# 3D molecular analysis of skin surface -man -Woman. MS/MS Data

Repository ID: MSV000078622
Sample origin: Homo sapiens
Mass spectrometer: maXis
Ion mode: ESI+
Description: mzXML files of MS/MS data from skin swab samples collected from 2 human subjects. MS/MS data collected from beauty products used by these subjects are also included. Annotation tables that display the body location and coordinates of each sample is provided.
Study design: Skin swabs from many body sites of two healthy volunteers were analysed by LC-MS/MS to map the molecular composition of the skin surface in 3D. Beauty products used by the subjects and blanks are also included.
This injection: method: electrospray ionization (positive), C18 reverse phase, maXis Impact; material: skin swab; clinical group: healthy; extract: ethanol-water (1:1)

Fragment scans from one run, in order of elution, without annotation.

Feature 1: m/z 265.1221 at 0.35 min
mass/charge;INTENSITY
79.915;38
119.038;41
144.054;43
145.070;56
162.021;100
173.038;39
193.039;73
203.031;43
205.028;99
229.124;38
237.020;40
246.060;40
248.097;72
250.095;46

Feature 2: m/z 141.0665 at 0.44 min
mass/charge;INTENSITY
87.028;54
90.007;45
113.074;50
113.967;58
121.041;41
121.116;17
123.969;51
124.016;35
132.068;53
139.049;100
141.066;95

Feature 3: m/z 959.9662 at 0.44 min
mass/charge;INTENSITY
246.920;45
310.039;44
624.076;42
625.115;41
649.019;41
654.685;45
661.076;45
716.966;48
738.775;41
784.438;49
798.941;42
807.582;47
861.842;48
959.958;100

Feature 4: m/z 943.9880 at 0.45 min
mass/charge;INTENSITY
271.138;41
384.041;42
638.914;47
658.591;52
710.066;40
715.981;60
722.513;40
753.103;44
785.057;45
816.901;42
819.064;40
876.628;55
887.047;39
943.981;100

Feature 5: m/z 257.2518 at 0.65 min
mass/charge;INTENSITY
97.067;65
129.050;46
129.068;48
141.957;45
181.057;41
183.861;49
195.169;43
195.918;43
197.032;70
213.192;48
219.105;91
239.147;44
255.266;46
257.248;100

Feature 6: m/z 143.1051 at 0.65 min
mass/charge;INTENSITY
97.968;39
98.957;51
104.008;45
115.053;54
120.063;59
125.100;100
131.000;46
140.951;44

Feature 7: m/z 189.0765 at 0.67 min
mass/charge;INTENSITY
106.992;46
110.976;41
115.053;56
116.844;40
117.056;76
118.066;81
143.074;86
144.078;42
145.083;36
146.061;100
147.065;38
150.051;40
153.057;38
174.017;47

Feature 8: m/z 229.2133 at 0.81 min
mass/charge;INTENSITY
118.091;51
125.017;49
128.958;52
152.179;49
153.128;57
166.970;58
171.141;51
178.142;51
179.041;52
182.934;52
183.113;100
190.965;73
211.053;53
227.158;51

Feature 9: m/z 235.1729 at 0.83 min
mass/charge;INTENSITY
159.930;42
162.016;49
173.037;39
173.946;38
179.998;50
181.921;41
189.030;36
193.120;47
195.913;40
199.087;37
216.155;42
218.134;47
220.214;44
235.170;100

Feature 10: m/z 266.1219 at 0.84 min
mass/charge;INTENSITY
118.069;66
149.021;71
170.065;68
176.965;63
206.060;51
209.045;53
211.053;49
223.082;92
224.082;54
225.094;48
231.131;57
240.096;48
241.091;52
243.109;100

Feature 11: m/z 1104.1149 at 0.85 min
mass/charge;INTENSITY
183.098;100
243.051;40
367.209;35
671.931;47
720.935;69
752.982;47
818.061;38
834.927;35
907.739;46
913.017;55
936.541;82
941.939;56
984.411;46
1007.000;37

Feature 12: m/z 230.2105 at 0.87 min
mass/charge;INTENSITY
105.032;43
116.073;52
118.078;54
136.079;47
142.945;43
146.014;42
178.115;60
183.116;100
188.136;43
211.052;43
211.109;70
213.128;54
214.163;43
228.048;60

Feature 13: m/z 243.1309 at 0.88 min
mass/charge;INTENSITY
128.987;39
132.970;34
141.969;42
171.154;47
181.121;36
183.103;66
184.112;38
185.987;38
188.059;43
203.030;100
204.034;40
221.154;41
227.098;36
239.012;39

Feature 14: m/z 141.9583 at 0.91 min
mass/charge;INTENSITY
95.086;56
118.940;29
121.969;52
125.096;100
126.099;64
140.055;52

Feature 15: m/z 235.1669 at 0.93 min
mass/charge;INTENSITY
95.053;75
108.054;62
114.995;58
134.921;66
144.956;59
162.019;100
164.131;61
166.087;67
173.050;86
174.977;72
192.982;78
193.998;61
194.953;67
208.033;64

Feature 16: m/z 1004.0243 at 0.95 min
mass/charge;INTENSITY
357.075;60
475.915;39
659.751;40
661.925;51
687.455;47
736.472;53
750.958;35
764.868;70
792.395;36
803.408;38
804.102;38
833.008;54
943.992;100
945.999;42

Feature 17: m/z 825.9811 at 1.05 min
mass/charge;INTENSITY
281.141;67
303.034;76
470.097;51
541.070;54
559.976;45
584.949;43
627.669;51
644.832;100
660.154;58
663.010;72
732.620;73
753.140;42
779.517;48
820.960;49

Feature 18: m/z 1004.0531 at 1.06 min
mass/charge;INTENSITY
181.081;49
759.319;63
780.963;28
785.446;39
827.989;38
847.047;44
881.512;38
891.294;45
896.948;34
927.415;29
943.985;100
945.008;84
945.986;28
967.005;40

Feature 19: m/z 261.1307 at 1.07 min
mass/charge;INTENSITY
110.978;35
125.095;42
151.013;26
159.093;46
189.120;46
203.039;100
221.077;43
223.005;46
223.055;44
228.028;40
244.119;78
245.078;38
259.055;36
261.128;36

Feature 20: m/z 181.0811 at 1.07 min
mass/charge;INTENSITY
77.109;43
97.971;66
105.069;65
134.829;52
136.049;51
137.974;56
141.124;11
141.962;81
155.959;16
161.002;51
164.991;32
165.091;39
181.079;100

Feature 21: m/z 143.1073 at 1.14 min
mass/charge;INTENSITY
103.956;34
107.084;47
125.096;100
125.986;31

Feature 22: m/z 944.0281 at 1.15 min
mass/charge;INTENSITY
133.982;100
228.118;72
413.269;81
534.939;67
671.961;60
762.282;86
763.590;60
767.996;100
776.779;91
822.700;56
841.945;58
852.820;63
888.895;98
890.112;63

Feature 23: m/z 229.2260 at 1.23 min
mass/charge;INTENSITY
84.114;42
110.976;46
141.963;51
147.111;51
152.049;52
171.139;45
185.010;47
187.168;67
190.961;100
194.087;54
225.278;48
227.038;42
227.122;56
227.242;56

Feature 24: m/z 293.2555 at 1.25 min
mass/charge;INTENSITY
102.043;89
117.159;67
124.053;96
142.122;100
159.003;81
160.134;87
177.007;100
203.035;83
212.898;81
227.080;78
235.161;59
255.068;67
277.091;65
282.036;70

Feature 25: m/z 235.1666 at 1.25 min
mass/charge;INTENSITY
98.969;38
100.951;27
126.983;46
144.982;26
177.004;50
193.984;39
194.045;44
198.189;37
199.860;51
210.891;34
219.019;34
221.136;31
233.155;34
235.169;100

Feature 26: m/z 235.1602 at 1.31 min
mass/charge;INTENSITY
126.947;33
128.985;59
132.899;74
175.032;71
175.061;57
177.006;86
195.103;100
202.120;72
217.097;71
217.995;57
219.069;59
219.172;71
233.020;60

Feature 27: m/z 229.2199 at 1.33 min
mass/charge;INTENSITY
89.039;84
97.989;82
113.967;86
135.115;82
136.131;70
145.930;100
154.986;74
156.103;88
183.112;70
185.983;74
189.128;94
201.026;76
211.064;72
229.219;74

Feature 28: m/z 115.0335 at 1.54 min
mass/charge;INTENSITY
96.033;100
98.953;75

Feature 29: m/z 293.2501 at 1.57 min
mass/charge;INTENSITY
103.915;71
140.041;57
141.126;54
160.134;100
161.133;59
166.991;49
170.975;58
201.063;61
207.066;52
220.967;55
226.981;54
231.216;54
235.054;52
250.992;53

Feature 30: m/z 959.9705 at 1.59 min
mass/charge;INTENSITY
117.034;33
223.046;30
334.368;46
643.827;36
712.575;35
713.781;48
714.755;76
728.193;48
801.901;39
849.899;30
864.875;38
903.073;30
957.982;50
959.957;100

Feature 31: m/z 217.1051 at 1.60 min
mass/charge;INTENSITY
117.103;7
117.945;7
134.988;57
135.989;47
174.987;71
176.936;57
183.988;69
191.101;68
193.034;54
197.990;44
201.970;57
217.106;100

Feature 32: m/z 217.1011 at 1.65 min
mass/charge;INTENSITY
115.053;55
117.068;45
129.125;50
144.080;100
144.934;55
145.083;42
150.996;45
156.959;43
157.079;40
158.048;41
175.934;47
192.996;47
215.114;44
217.103;36

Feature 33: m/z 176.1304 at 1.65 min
mass/charge;INTENSITY
114.090;29
136.051;27
138.962;32
141.091;32
145.990;34
156.051;36
158.004;100
158.965;26
159.013;42
159.083;30
159.136;35
160.089;44
161.067;46
174.125;33

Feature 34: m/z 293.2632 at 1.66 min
mass/charge;INTENSITY
114.971;47
139.037;87
158.116;51
160.133;100
161.141;61
208.921;57
211.110;51
225.102;64
233.020;74
255.276;56
262.017;54
273.067;52
275.269;55
291.088;48

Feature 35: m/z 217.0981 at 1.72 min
mass/charge;INTENSITY
80.039;51
117.072;47
118.134;30
128.957;47
130.072;40
132.081;37
144.083;96
144.994;37
145.085;39
159.098;30
171.087;34
178.068;40
200.068;30
217.100;100

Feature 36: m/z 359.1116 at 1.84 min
mass/charge;INTENSITY
105.034;31
112.008;45
123.022;36
163.074;48
183.111;67
195.025;38
206.094;31
239.145;29
252.087;32
271.101;29
273.192;29
296.107;37
297.142;100
345.171;32

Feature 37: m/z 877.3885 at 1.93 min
mass/charge;INTENSITY
198.027;20
199.019;61
200.994;25
232.003;19
232.965;21
288.057;19
297.147;19
298.148;19
312.031;31
602.224;74
603.229;100
604.231;63
605.235;24
840.888;21

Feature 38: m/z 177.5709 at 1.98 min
mass/charge;INTENSITY
118.071;64
120.017;76
124.007;69
140.015;64
148.046;62
151.027;69
157.059;100
157.993;29

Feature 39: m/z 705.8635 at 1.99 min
mass/charge;INTENSITY
257.150;100
268.095;19
268.979;18
275.120;18
275.162;96
302.017;20
327.131;28
371.128;23
431.203;21
501.187;28
587.257;86
588.263;40
589.277;19
597.068;22

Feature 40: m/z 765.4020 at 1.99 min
mass/charge;INTENSITY
111.080;15
130.046;14
147.072;20
156.080;12
215.143;14
240.124;17
273.064;12
275.161;100
276.161;26
327.875;16
506.110;17
573.287;13
677.151;19
682.428;13

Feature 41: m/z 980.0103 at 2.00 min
mass/charge;INTENSITY
240.121;13
257.150;62
275.163;100
276.163;18
549.317;11
568.289;20
568.786;17
569.310;12
587.264;32
588.265;33
706.864;12
861.417;23
862.405;15
865.255;13

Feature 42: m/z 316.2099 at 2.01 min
mass/charge;INTENSITY
103.071;25
117.046;26
118.060;27
142.123;26
176.097;47
184.201;24
213.093;32
222.081;29
233.044;26
252.106;27
265.040;30
276.131;27
314.208;27
316.214;100

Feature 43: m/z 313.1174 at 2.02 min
mass/charge;INTENSITY
125.091;36
147.043;24
161.098;27
184.169;14
202.055;22
207.122;28
210.001;24
216.119;51
240.115;29
250.718;22
262.964;9
270.112;27
311.188;36
313.114;100

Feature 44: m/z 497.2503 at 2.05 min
mass/charge;INTENSITY
125.062;23
133.087;22
185.077;25
227.935;19
244.194;25
275.084;27
279.126;20
281.097;21
297.140;100
298.143;33
299.149;21
337.988;21
405.145;23
480.174;21

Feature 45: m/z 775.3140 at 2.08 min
mass/charge;INTENSITY
275.165;32
297.141;47
298.152;28
383.101;33
463.176;30
499.310;28
501.156;100
502.152;88
568.969;34
569.154;37
587.257;26
731.505;39
743.650;32
773.281;30

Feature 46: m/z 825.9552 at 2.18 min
mass/charge;INTENSITY
209.077;26
388.013;27
403.125;25
486.110;26
558.545;28
652.099;25
709.566;28
743.840;27
750.908;34
759.917;31
760.185;37
769.338;35
792.271;26
825.960;100

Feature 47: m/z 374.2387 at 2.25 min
mass/charge;INTENSITY
157.104;18
187.138;22
281.064;19
291.088;17
296.125;18
315.150;17
316.997;23
327.216;17
357.093;21
357.214;100
359.212;18
371.170;17
372.210;17
372.237;24

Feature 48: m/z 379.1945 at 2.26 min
mass/charge;INTENSITY
99.044;13
186.920;16
192.145;13
201.131;13
228.137;16
229.986;14
237.008;13
250.087;13
318.230;15
343.052;14
343.108;19
357.210;16
377.126;15
379.194;100

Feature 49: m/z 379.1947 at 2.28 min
mass/charge;INTENSITY
121.112;15
181.044;21
203.066;21
209.097;18
211.070;17
236.129;19
240.174;16
250.091;22
285.785;19
318.214;16
344.107;14
353.058;18
355.193;18
379.196;100

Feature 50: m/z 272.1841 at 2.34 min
mass/charge;INTENSITY
130.049;44
135.004;57
151.037;63
153.050;45
165.003;48
170.975;52
179.105;56
221.029;43
226.037;45
229.212;100
239.145;54
255.238;53
257.181;44
262.203;43

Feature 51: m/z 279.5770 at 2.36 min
mass/charge;INTENSITY
108.002;44
127.035;59
148.066;53
149.024;46
158.963;43
200.102;42
205.047;43
218.113;41
230.143;47
259.068;100
260.132;46
263.097;47
268.078;71
277.098;47

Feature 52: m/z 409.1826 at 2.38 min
mass/charge;INTENSITY
139.041;20
162.067;21
196.894;22
211.061;23
261.131;21
271.042;22
279.192;20
323.214;23
325.171;27
340.176;21
365.156;22
366.145;19
369.126;22
409.182;100

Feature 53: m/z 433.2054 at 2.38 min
mass/charge;INTENSITY
146.070;13
147.079;15
205.061;13
231.167;15
233.008;17
233.105;19
284.132;13
290.006;17
296.964;14
337.110;14
347.145;19
400.073;13
431.117;13
433.207;100

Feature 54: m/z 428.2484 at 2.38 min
mass/charge;INTENSITY
147.079;26
261.138;37
267.789;33
275.910;34
288.902;54
326.129;38
338.998;40
358.000;33
362.412;34
367.190;33
375.188;36
411.223;100
412.225;87
426.142;39

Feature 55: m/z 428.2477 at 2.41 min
mass/charge;INTENSITY
109.974;24
145.044;17
178.060;19
192.101;29
193.090;26
269.243;30
295.118;23
305.165;18
349.209;19
367.735;27
370.036;19
371.109;24
411.224;100
428.244;31

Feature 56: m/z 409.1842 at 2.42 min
mass/charge;INTENSITY
105.065;21
133.028;16
149.016;15
175.082;16
234.956;19
266.134;17
270.060;16
279.175;20
287.348;17
321.007;22
363.140;19
364.160;21
368.228;17
409.180;100

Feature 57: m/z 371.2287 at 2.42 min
mass/charge;INTENSITY
122.967;36
133.082;31
197.084;31
221.133;34
281.137;29
283.183;35
309.078;32
323.225;29
324.167;31
327.011;30
327.204;30
337.023;36
369.191;32
371.225;100

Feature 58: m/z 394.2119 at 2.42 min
mass/charge;INTENSITY
143.000;27
207.007;29
219.084;29
239.134;29
256.747;29
272.141;30
283.066;35
337.113;30
347.208;37
350.088;29
353.271;36
378.340;33
391.919;33
394.210;100

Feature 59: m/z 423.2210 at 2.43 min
mass/charge;INTENSITY
139.041;16
157.089;20
188.076;19
199.033;18
250.094;18
270.964;16
276.032;18
291.091;16
358.128;20
365.129;16
393.130;16
395.165;15
417.235;21
423.219;100

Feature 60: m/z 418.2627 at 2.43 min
mass/charge;INTENSITY
131.976;25
151.054;33
199.829;28
247.101;28
285.116;30
288.145;30
290.979;29
335.701;29
371.105;26
376.249;28
399.063;25
401.238;100
402.238;32
403.235;34

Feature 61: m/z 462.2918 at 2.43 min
mass/charge;INTENSITY
183.136;23
207.119;24
221.053;24
221.139;24
233.151;24
239.135;27
328.088;27
397.141;23
403.204;23
403.956;29
419.266;24
445.264;100
445.336;24
460.157;27

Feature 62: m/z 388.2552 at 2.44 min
mass/charge;INTENSITY
113.057;8
131.075;9
133.085;13
149.024;14
157.146;10
162.922;8
207.138;59
208.145;17
225.149;10
281.268;9
306.124;8
361.284;12
371.227;100
372.232;59

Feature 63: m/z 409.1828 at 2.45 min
mass/charge;INTENSITY
136.077;13
139.084;15
181.044;14
183.066;14
243.091;16
279.123;19
285.694;12
327.940;12
335.104;12
337.205;13
353.096;16
382.155;16
391.092;13
409.181;100

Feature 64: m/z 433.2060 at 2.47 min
mass/charge;INTENSITY
143.043;7
165.817;9
179.942;8
207.030;7
227.230;7
277.691;8
313.217;7
328.986;7
341.086;9
371.090;8
372.118;7
375.793;8
401.125;7
433.206;100

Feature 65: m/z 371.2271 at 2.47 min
mass/charge;INTENSITY
133.091;21
177.058;18
177.113;16
189.169;23
205.087;16
207.141;19
259.045;16
266.172;18
270.129;20
271.094;16
277.101;21
283.170;17
323.225;17
371.225;100

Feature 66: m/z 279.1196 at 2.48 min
mass/charge;INTENSITY
103.051;43
120.082;42
124.011;45
125.985;53
140.081;48
149.021;87
161.062;47
194.056;44
221.121;44
225.045;44
241.106;41
261.141;43
269.841;42
279.120;100

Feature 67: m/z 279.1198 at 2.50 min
mass/charge;INTENSITY
108.931;33
120.081;100
134.917;27
171.126;51
183.888;28
189.103;30
212.034;45
212.161;31
231.037;31
243.165;27
260.158;44
261.170;27
277.103;45
279.117;70

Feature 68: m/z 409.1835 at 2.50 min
mass/charge;INTENSITY
179.086;32
182.116;42
209.079;32
256.276;32
257.050;36
268.081;37
269.132;34
293.043;33
315.083;35
343.085;58
406.239;43
406.749;34
407.195;34
409.181;100

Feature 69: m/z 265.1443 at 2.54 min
mass/charge;INTENSITY
105.069;33
152.162;47
157.853;43
160.926;34
169.088;41
171.076;33
173.094;36
182.060;40
194.089;33
218.078;34
221.077;35
247.077;39
247.129;69
265.142;100

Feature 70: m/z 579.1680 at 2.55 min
mass/charge;INTENSITY
108.019;24
114.105;30
120.060;23
199.115;31
253.102;29
279.046;33
291.084;26
310.059;32
323.149;24
337.183;27
396.209;35
404.828;24
563.350;30
579.166;100

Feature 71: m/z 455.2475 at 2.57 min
mass/charge;INTENSITY
147.065;23
188.027;47
215.143;25
239.046;26
262.136;23
269.929;23
321.763;24
363.090;24
411.222;25
436.090;23
448.209;28
453.207;100
453.310;29
455.244;79

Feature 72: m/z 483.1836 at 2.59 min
mass/charge;INTENSITY
137.061;24
209.117;14
234.069;14
269.135;15
297.108;15
303.086;14
315.119;17
325.113;17
329.069;14
416.869;16
423.228;16
424.240;17
441.786;17
483.184;100

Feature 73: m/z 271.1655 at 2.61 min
mass/charge;INTENSITY
94.069;50
111.116;57
147.077;54
150.937;53
156.979;53
177.012;55
184.058;51
210.111;61
214.114;68
216.037;70
235.161;82
246.976;55
250.077;100
269.152;49

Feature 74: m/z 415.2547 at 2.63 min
mass/charge;INTENSITY
135.078;23
187.132;25
221.965;22
255.060;19
256.021;25
286.094;21
327.198;44
331.151;19
353.065;19
353.207;22
371.229;22
379.312;19
413.262;33
415.253;100

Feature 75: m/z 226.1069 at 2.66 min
mass/charge;INTENSITY
94.067;24
98.957;26
150.981;40
157.988;26
169.052;38
182.958;34
183.103;32
191.035;34
191.109;27
193.162;42
194.086;29
207.156;31
224.096;34
226.108;100

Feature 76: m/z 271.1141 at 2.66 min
mass/charge;INTENSITY
107.053;17
142.981;23
155.060;20
160.046;21
185.045;17
190.961;17
193.023;16
196.900;18
212.089;17
225.084;20
247.109;19
255.139;20
269.111;16
271.116;100

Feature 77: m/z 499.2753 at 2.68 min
mass/charge;INTENSITY
127.041;22
133.086;36
138.062;21
175.098;21
177.115;39
183.085;25
199.123;20
239.145;21
261.135;75
287.085;20
305.162;44
420.979;23
497.246;26
499.275;100

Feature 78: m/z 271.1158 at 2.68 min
mass/charge;INTENSITY
105.073;27
107.047;27
118.074;22
139.041;24
141.841;25
177.092;27
187.064;22
195.095;22
203.069;22
229.211;30
234.109;29
251.109;32
269.115;24
271.117;100

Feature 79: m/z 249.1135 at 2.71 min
mass/charge;INTENSITY
115.059;14
115.129;12
142.080;11
143.020;12
161.027;11
167.900;13
171.076;11
176.063;12
182.073;13
187.074;17
189.081;13
191.106;12
217.141;11
249.113;100

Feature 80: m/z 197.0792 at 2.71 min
mass/charge;INTENSITY
138.137;36
155.020;36
155.097;32
157.893;29
158.003;41
188.086;33
195.102;25
197.079;100

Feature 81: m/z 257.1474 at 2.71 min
mass/charge;INTENSITY
105.065;50
111.079;45
129.066;100
130.049;41
131.074;50
147.076;94
148.078;79
197.079;42
201.111;45
203.032;42
204.074;47
237.081;43
237.117;50
238.056;59

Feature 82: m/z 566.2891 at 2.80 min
mass/charge;INTENSITY
134.076;17
188.086;17
197.811;14
271.134;14
278.265;17
279.130;22
289.180;15
351.982;13
353.080;14
434.130;16
457.271;13
504.320;22
505.143;14
566.286;100

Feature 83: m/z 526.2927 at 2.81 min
mass/charge;INTENSITY
152.044;7
182.052;7
205.130;7
219.104;8
221.109;8
229.042;8
273.077;7
296.093;9
309.131;7
313.097;11
323.142;10
505.290;8
523.197;10
526.293;100

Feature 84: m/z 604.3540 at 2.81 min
mass/charge;INTENSITY
99.045;13
125.059;13
133.090;14
195.116;13
239.146;13
274.962;14
305.161;15
318.373;13
413.220;14
523.197;14
587.331;59
588.321;30
601.345;15
604.356;100

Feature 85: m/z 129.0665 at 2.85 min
mass/charge;INTENSITY
113.042;14
126.969;18
127.036;37
129.066;100

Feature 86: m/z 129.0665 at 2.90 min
mass/charge;INTENSITY
95.842;33
123.009;34
129.067;100

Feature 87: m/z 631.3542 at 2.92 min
mass/charge;INTENSITY
133.086;26
155.114;11
177.113;26
269.158;11
283.182;16
305.158;18
327.215;11
331.140;11
349.184;11
368.185;11
416.272;11
564.330;12
582.645;14
631.353;100

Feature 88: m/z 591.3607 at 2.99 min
mass/charge;INTENSITY
133.087;88
164.898;52
197.089;100
221.139;52
309.204;53
349.172;51
411.861;57
418.939;50
460.203;50
543.209;63
544.198;52
547.208;53
588.066;51
591.365;93

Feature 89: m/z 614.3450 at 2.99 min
mass/charge;INTENSITY
134.088;21
145.061;24
251.089;20
251.127;23
351.716;21
357.175;22
464.023;22
533.172;28
542.439;32
550.343;21
566.682;22
574.144;21
612.262;23
614.339;100

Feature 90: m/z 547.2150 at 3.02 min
mass/charge;INTENSITY
122.108;13
151.042;15
151.079;14
209.056;13
233.153;12
241.907;14
267.162;29
281.140;20
298.141;13
360.172;13
413.185;16
463.187;12
526.516;16
547.215;100

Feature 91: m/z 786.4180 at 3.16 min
mass/charge;INTENSITY
149.014;7
222.170;10
498.162;7
594.876;7
603.195;11
603.232;15
657.216;7
675.158;8
718.008;9
735.153;8
746.778;9
766.439;17
782.487;14
786.420;100
